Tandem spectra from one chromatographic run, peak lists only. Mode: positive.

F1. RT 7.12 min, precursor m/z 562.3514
131.073	3
135.122	1
146.073	2
271.123	1
335.188	2
347.171	2
353.208	2
387.209	1
526.313	3
526.346	5
526.847	2
533.357	2
559.367	1
562.354	100

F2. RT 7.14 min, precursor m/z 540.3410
117.096	1
361.192	3
419.233	2
442.487	2
451.489	3
477.266	2
497.357	2
498.370	2
498.495	3
504.326	5
505.337	2
511.340	5
535.310	2
540.341	100

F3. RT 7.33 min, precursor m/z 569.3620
99.085	1
117.096	4
142.944	2
165.094	4
175.137	2
233.184	1
361.187	1
389.254	1
419.233	1
477.264	2
533.350	3
533.858	1
540.359	2
569.362	100

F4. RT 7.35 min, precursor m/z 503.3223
131.075	6
201.097	3
259.139	2
467.312	40
467.814	19
468.317	9
468.815	2
500.343	3
501.356	7
503.322	100

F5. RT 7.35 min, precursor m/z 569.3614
117.096	3
121.105	1
131.074	1
142.944	2
165.097	4
175.137	1
419.232	1
477.271	1
533.352	3
533.860	1
540.358	2
540.868	2
541.360	1
569.362	100

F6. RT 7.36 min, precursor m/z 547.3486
131.075	1
175.136	2
216.107	1
375.197	1
433.245	1
487.280	2
505.322	2
506.329	2
511.340	3
518.346	2
518.855	2
523.333	4
545.342	1
547.349	100

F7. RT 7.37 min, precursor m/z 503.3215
131.073	6
180.076	2
201.100	2
230.118	3
259.143	3
261.155	3
467.312	48
467.813	26
468.314	7
468.818	3
487.318	2
500.344	2
501.355	7
503.322	100

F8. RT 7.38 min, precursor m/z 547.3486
104.114	1
175.136	1
184.076	4
375.203	2
433.238	1
505.320	3
511.342	3
511.835	1
518.342	4
518.857	2
519.341	2
523.332	3
545.353	2
547.348	100

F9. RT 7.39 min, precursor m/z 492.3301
103.079	17
117.099	17
121.106	19
131.076	100
155.015	30
160.068	16
161.137	19
165.096	38
205.129	18
345.187	20
443.257	17
489.335	24

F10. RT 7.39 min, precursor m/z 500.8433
131.074	9
201.102	16
230.121	12
467.312	100
467.814	57
468.315	14
498.321	10
498.365	9
499.341	34

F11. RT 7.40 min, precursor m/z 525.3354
86.101	3
99.084	2
104.112	12
117.098	2
125.003	3
131.071	3
184.078	41
258.112	2
341.312	3
489.325	4
489.836	3
496.331	5
496.836	3
525.335	100

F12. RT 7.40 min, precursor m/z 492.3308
93.075	29
131.074	100
155.015	39
165.096	46
461.277	35
489.289	29
489.338	36
490.308	28

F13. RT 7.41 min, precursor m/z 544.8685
117.097	39
119.090	35
175.134	39
395.483	38
442.490	36
505.321	69
511.330	37
511.838	42
518.370	36
523.342	46
541.852	33
542.354	33
543.319	32
543.362	100

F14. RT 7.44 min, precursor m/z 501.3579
230.124	2
467.312	13
467.814	6
468.309	2
498.323	2
499.332	5
501.357	100

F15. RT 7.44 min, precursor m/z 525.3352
104.112	4
117.096	2
125.006	2
184.078	16
331.177	2
341.303	2
389.222	4
447.255	2
487.321	1
496.336	4
496.844	1
497.336	1
505.301	2
525.336	100

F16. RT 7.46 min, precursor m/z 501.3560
117.094	4
166.089	4
467.311	22
467.815	10
468.311	4
498.332	4
499.336	10
501.359	100

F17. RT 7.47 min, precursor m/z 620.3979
89.065	2
103.080	4
117.095	2
131.076	14
189.116	3
321.242	3
353.208	3
371.212	3
540.015	2
584.385	18
584.888	15
585.379	5
617.396	2
620.395	100

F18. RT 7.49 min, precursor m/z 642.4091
131.077	5
165.096	10
175.137	4
233.178	2
469.363	6
470.374	3
487.327	2
606.397	7
606.900	7
607.413	2
607.907	2
613.403	2
614.411	3
642.408	100

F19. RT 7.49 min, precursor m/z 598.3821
117.096	3
131.075	8
135.120	1
142.944	2
201.097	2
233.182	2
247.154	1
279.239	2
562.366	15
562.871	15
563.379	7
563.876	2
595.361	1
598.383	100

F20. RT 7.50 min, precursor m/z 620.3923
117.096	4
131.075	6
175.136	2
353.202	4
371.213	2
477.984	1
540.013	3
584.383	12
584.882	8
585.385	3
585.890	1
591.893	1
617.435	1
620.396	100

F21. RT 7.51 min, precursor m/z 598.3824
115.081	2
117.096	3
131.075	6
132.078	1
175.137	3
233.179	1
279.233	1
462.267	1
562.370	8
562.875	5
563.368	2
569.381	2
569.885	2
598.383	100

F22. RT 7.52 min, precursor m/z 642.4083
117.097	3
131.075	2
165.095	4
175.137	5
186.129	2
333.154	2
469.368	3
606.404	2
606.896	3
613.413	2
613.900	2
623.361	2
640.364	2
642.408	100

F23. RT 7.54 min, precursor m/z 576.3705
99.085	1
117.095	4
131.074	3
137.114	1
175.135	3
540.358	5
540.861	5
541.359	1
573.370	2
576.369	100

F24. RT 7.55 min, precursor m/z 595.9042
103.045	34
108.090	36
117.096	100
175.137	40
193.068	36
233.179	40
303.143	32
361.189	31
477.266	37
562.366	44
562.874	58
569.376	92
569.884	36
592.399	31

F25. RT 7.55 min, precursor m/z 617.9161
87.050	41
103.043	43
108.092	34
117.096	100
175.137	67
186.128	41
233.181	37
347.172	37
540.012	46
584.894	51
591.401	54
614.413	54
615.408	44
616.343	57

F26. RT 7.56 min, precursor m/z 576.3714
87.049	2
99.084	1
103.046	2
117.096	4
131.075	2
175.137	2
375.200	2
433.245	1
491.284	1
540.365	3
540.862	3
547.368	2
573.345	2
576.369	100

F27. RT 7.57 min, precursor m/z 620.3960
87.050	1
99.085	2
103.045	2
117.097	3
165.095	5
175.139	2
405.216	2
463.253	2
477.998	1
540.000	2
584.887	2
591.386	3
591.892	2
620.395	100

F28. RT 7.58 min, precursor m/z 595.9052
99.087	34
103.045	41
117.097	77
175.137	100
303.147	33
361.188	64
419.226	43
477.265	42
535.311	41
569.381	54
569.871	33
592.396	48
593.353	67
594.355	40

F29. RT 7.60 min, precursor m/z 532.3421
131.075	6
142.948	1
233.175	2
467.313	2
496.332	39
496.834	19
497.292	3
497.338	8
532.343	100

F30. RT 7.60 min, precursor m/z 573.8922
103.045	43
115.078	27
117.096	91
131.076	35
175.140	53
313.201	35
331.208	31
375.198	44
433.243	100
491.287	53
540.361	71
540.858	36
547.363	67
547.866	48

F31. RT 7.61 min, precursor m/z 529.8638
131.076	24
230.124	10
327.181	6
496.331	100
496.834	48
497.336	9

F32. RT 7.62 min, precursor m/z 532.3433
103.081	5
117.095	3
131.076	7
175.138	3
389.254	3
496.333	45
496.770	3
496.834	23
497.336	10
497.832	4
529.366	3
532.344	100

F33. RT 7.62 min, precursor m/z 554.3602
87.048	2
117.095	3
133.091	2
175.134	3
233.184	2
518.344	5
525.353	5
525.854	6
554.357	100

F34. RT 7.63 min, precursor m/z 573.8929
89.065	68
103.044	88
117.095	100
175.137	64
313.199	55
389.245	48
433.237	91
540.357	61
540.853	59
547.367	94
547.877	61
549.332	94

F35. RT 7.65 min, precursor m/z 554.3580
87.051	1
117.058	2
117.097	3
131.077	1
175.138	2
313.275	1
331.212	1
389.214	2
447.253	1
447.288	1
487.334	1
525.352	4
525.852	4
554.357	100

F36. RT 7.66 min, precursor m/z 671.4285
117.096	5
131.074	19
133.097	3
175.137	3
189.115	3
233.179	3
255.160	3
635.417	16
635.917	14
636.415	3
671.428	100

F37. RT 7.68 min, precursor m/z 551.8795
117.059	35
117.096	92
145.089	30
175.140	36
331.183	30
389.217	42
389.259	37
447.257	59
505.294	48
525.357	100
525.859	64

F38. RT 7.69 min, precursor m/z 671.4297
103.081	2
117.095	4
131.072	4
175.140	5
635.427	8
635.927	4
636.419	5
671.428	100

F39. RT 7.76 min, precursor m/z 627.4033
99.085	1
103.044	2
117.097	4
175.138	2
233.179	2
255.159	1
361.185	2
389.250	1
419.227	3
535.304	1
591.397	2
593.348	1
598.401	2
627.404	100

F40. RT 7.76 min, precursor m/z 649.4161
103.044	1
115.082	2
117.095	5
175.137	3
313.200	1
347.172	2
389.253	1
405.207	2
463.253	2
521.293	1
613.414	1
620.422	2
647.428	1
649.418	100

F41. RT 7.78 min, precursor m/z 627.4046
103.044	2
117.096	3
147.069	1
175.137	2
233.178	2
255.161	1
313.199	1
361.184	2
477.268	1
535.315	2
593.349	1
598.404	3
598.906	2
627.403	100

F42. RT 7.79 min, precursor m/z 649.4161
103.044	2
117.097	5
133.087	2
175.139	3
233.182	2
347.168	2
405.213	3
447.294	2
471.387	3
579.338	2
620.405	2
637.376	2
647.436	2
649.417	100

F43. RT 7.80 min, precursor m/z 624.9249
103.046	17
117.096	18
131.075	9
175.137	20
233.178	17
313.199	10
361.185	17
477.266	11
540.000	11
593.353	14
598.402	10
621.420	20
622.029	100
623.030	26

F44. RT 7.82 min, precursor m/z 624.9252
103.045	9
117.095	13
157.108	7
389.248	7
477.265	13
477.999	7
535.313	7
540.004	11
593.351	6
598.392	8
598.900	13
621.916	11
622.028	100
623.034	30

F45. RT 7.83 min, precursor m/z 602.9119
103.044	61
117.097	100
157.128	40
175.138	32
214.053	24
313.203	62
317.159	25
375.204	67
433.246	56
491.287	23
549.321	60
576.394	45
576.885	49
599.393	24

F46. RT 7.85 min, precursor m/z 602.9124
117.096	57
175.139	53
313.205	32
331.211	31
375.200	55
389.255	35
433.242	47
487.325	34
491.286	38
569.881	31
576.384	100
576.886	57
599.411	57
600.914	32

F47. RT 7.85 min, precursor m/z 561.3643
109.108	4
131.075	8
525.354	33
525.856	20
526.358	5
526.865	5
558.023	9
558.361	20
558.691	18
559.032	4
559.325	4
559.384	11
561.365	100

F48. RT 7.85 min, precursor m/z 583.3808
99.085	3
117.097	1
175.138	2
233.179	2
389.218	2
447.258	3
505.302	1
547.874	2
554.375	5
554.868	2
554.893	2
555.377	2
563.331	2
583.378	100

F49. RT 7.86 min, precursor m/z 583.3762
117.096	3
145.091	2
157.107	1
175.140	3
233.177	1
331.177	1
371.248	2
389.218	3
447.252	1
505.310	1
528.008	1
554.380	2
554.879	4
583.377	100

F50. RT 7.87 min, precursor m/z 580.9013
117.096	52
175.138	99
233.179	50
331.175	39
339.297	51
371.248	44
389.217	68
389.257	51
447.260	49
505.302	57
554.379	100
554.876	71
563.336	46
577.393	70

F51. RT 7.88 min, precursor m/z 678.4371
117.095	5
131.075	22
175.139	5
642.434	14
642.930	11
643.433	5
643.935	3
675.441	4
676.415	7
678.438	100

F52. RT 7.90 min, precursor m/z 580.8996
115.081	31
117.095	58
145.090	65
157.110	30
175.137	44
186.124	29
313.170	28
447.252	52
554.377	100
554.881	95
563.336	52
577.388	52
577.896	35

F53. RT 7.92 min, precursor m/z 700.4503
103.045	2
117.095	7
133.090	3
157.111	1
175.137	5
186.129	2
333.158	2
389.247	2
449.239	2
507.277	3
565.326	2
671.949	2
681.402	2
700.450	100

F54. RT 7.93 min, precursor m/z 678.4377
99.085	2
103.045	2
117.096	5
131.075	2
175.137	5
186.131	2
313.199	2
505.335	2
579.337	2
637.374	2
642.431	2
642.928	2
676.455	2
678.437	100

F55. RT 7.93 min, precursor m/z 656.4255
117.097	6
131.075	3
175.136	3
233.180	2
255.158	1
331.209	1
361.183	1
593.352	2
596.739	1
620.414	2
620.915	3
627.422	2
651.383	2
656.423	100

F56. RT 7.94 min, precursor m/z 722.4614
99.086	2
103.044	2
117.097	7
175.135	6
186.129	3
233.180	4
377.182	2
435.225	2
447.290	2
487.320	2
493.262	2
609.344	3
667.388	3
722.464	100

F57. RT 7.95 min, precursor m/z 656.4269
87.050	2
103.043	2
108.092	2
117.095	4
175.138	4
233.182	2
313.206	2
361.182	2
419.228	2
447.293	1
477.269	2
593.350	2
651.401	2
656.424	100

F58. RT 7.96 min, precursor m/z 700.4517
99.086	4
103.043	2
115.081	2
117.096	6
175.138	3
186.128	2
207.128	2
233.180	3
389.252	2
391.197	2
449.241	2
623.360	3
681.402	2
700.449	100

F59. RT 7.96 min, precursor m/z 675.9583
81.037	23
103.045	24
117.096	100
157.107	27
175.137	67
186.129	44
233.180	24
347.171	31
389.254	27
405.211	29
637.384	24
649.429	26
672.449	59
672.951	46

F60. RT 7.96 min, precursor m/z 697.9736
103.045	21
117.096	47
157.106	21
157.128	24
175.137	44
215.152	15
253.130	17
507.282	22
671.453	16
671.942	18
681.405	21
694.459	100
694.963	69
695.459	19

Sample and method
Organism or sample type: Mus musculus
Instrument: impact
Sample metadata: extract: 50% methanol; method: LC-MS C18 positive ESI, maXis Impact; time: day 3 post-infection; health: healthy; treatment: uninfected control; latitude and longitude as deposited: 32.84 N, 117.26 W; material: feces; infection phase: post
Accession: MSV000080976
